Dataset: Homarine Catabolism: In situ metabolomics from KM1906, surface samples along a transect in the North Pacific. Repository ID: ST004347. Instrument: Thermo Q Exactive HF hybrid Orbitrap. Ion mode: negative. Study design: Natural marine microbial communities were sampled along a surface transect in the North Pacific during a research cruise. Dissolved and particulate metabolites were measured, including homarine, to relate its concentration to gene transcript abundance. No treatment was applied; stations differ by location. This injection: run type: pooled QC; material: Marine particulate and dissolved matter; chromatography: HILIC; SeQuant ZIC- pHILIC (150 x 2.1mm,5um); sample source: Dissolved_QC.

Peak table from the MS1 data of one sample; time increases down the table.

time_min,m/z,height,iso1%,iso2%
5.98,157.051,6.5e4,-,-
5.98,99.044,5.2e4,-,-
5.98,137.035,5.1e4,-,-
6.01,212.018,1.0e5,-,-
6.01,63.022,4.5e4,-,-
6.02,68.013,1.1e5,-,-
6.04,215.083,4.6e4,-,-
6.04,354.867,4.3e4,-,-
6.05,200.002,2.1e5,-,-
6.05,298.914,6.6e4,-,-
6.05,62.021,6.4e4,-,-
6.05,414.877,5.0e4,-,-
6.10,172.122,7.9e4,-,-
6.10,238.128,6.1e4,-,-
6.10,283.629,5.2e4,-,-
6.12,61.001,3.3e5,-,-
6.13,135.970,1.0e5,-,-
6.13,195.906,4.8e4,-,-
6.15,473.284,1.2e5,-,-
6.15,117.928,5.7e4,-,-
6.16,63.961,5.3e4,-,-
6.16,114.935,5.3e4,-,-
6.18,221.155,1.0e5,-,-
6.18,65.997,4.8e4,-,-
6.19,111.055,1.2e5,-,-
6.19,94.931,8.6e4,-,-
6.19,107.024,7.5e4,-,-
6.19,95.028,5.9e4,-,-
6.19,188.093,4.4e4,-,-
6.19,63.022,4.0e4,-,-
6.19,411.090,3.9e4,-,-
6.19,126.904,3.6e4,-,-
6.21,93.017,5.4e4,-,-
6.24,268.947,1.1e5,-,-
6.24,195.939,5.6e4,-,-
6.24,176.929,5.4e4,-,-
6.27,293.177,1.2e5,-,-
6.27,346.924,5.6e4,-,-
6.27,354.867,3.4e4,-,-
6.29,61.001,3.1e5,-,-
6.29,97.999,1.2e5,-,-
6.29,212.133,9.9e4,-,-
6.29,72.992,4.6e4,-,-
6.29,113.035,4.4e4,-,-
6.32,82.040,2.5e5,-,-
6.32,145.051,2.4e5,-,-
6.32,82.029,2.0e5,-,-
6.32,136.051,1.9e5,-,-
6.32,92.024,1.8e5,-,-
6.32,65.997,1.6e5,-,-
6.32,81.045,1.1e5,-,-
6.32,94.029,1.0e5,-,-
6.32,110.035,9.6e4,-,-
6.32,100.039,6.6e4,-,-
6.35,172.991,7.9e4,-,-
6.35,79.956,6.0e4,-,-
6.35,292.192,3.7e4,-,-
6.37,137.024,7.2e4,-,-
6.37,62.021,6.1e4,-,-
6.37,358.881,5.9e4,-,-
6.38,95.024,7.4e4,-,-
6.38,283.630,5.5e4,-,-
6.40,127.039,4.8e4,-,-
6.41,239.140,1.1e5,-,-
6.45,137.940,1.4e5,-,-
6.46,161.035,7.0e4,-,-
6.48,137.035,6.1e4,-,-
6.48,99.044,5.8e4,-,-
6.49,219.008,6.3e4,-,-
6.51,227.296,8.9e4,-,-
6.51,94.029,4.9e4,-,-
6.51,63.961,4.3e4,-,-
6.52,117.055,3.4e4,-,-
6.54,146.097,6.3e4,-,-
6.54,61.036,6.1e4,-,-
6.54,72.992,5.6e4,-,-
6.56,68.013,1.6e5,-,-
6.56,65.997,1.2e5,-,-
6.56,114.019,1.0e5,-,-
6.56,138.067,9.2e4,-,-
6.56,97.040,5.7e4,-,-
6.57,128.034,4.2e4,-,-
6.57,137.024,4.1e4,-,-
6.59,87.044,3.2e5,-,-
6.59,91.021,3.1e5,-,-
6.59,171.067,1.5e5,-,-
6.59,118.040,1.2e5,-,-
6.59,88.039,7.7e4,-,-
6.59,175.062,7.1e4,-,-
6.59,165.078,5.6e4,-,-
6.60,91.029,3.3e5,-,-
6.60,145.051,2.3e5,-,-
6.60,123.056,1.4e5,-,-
6.60,133.051,1.2e5,-,-
6.60,131.036,1.2e5,-,-
6.60,186.078,9.2e4,-,-
6.60,107.024,8.3e4,-,-
6.60,61.970,8.2e4,-,-
6.60,206.047,7.7e4,-,-
6.60,96.008,5.7e4,-,-
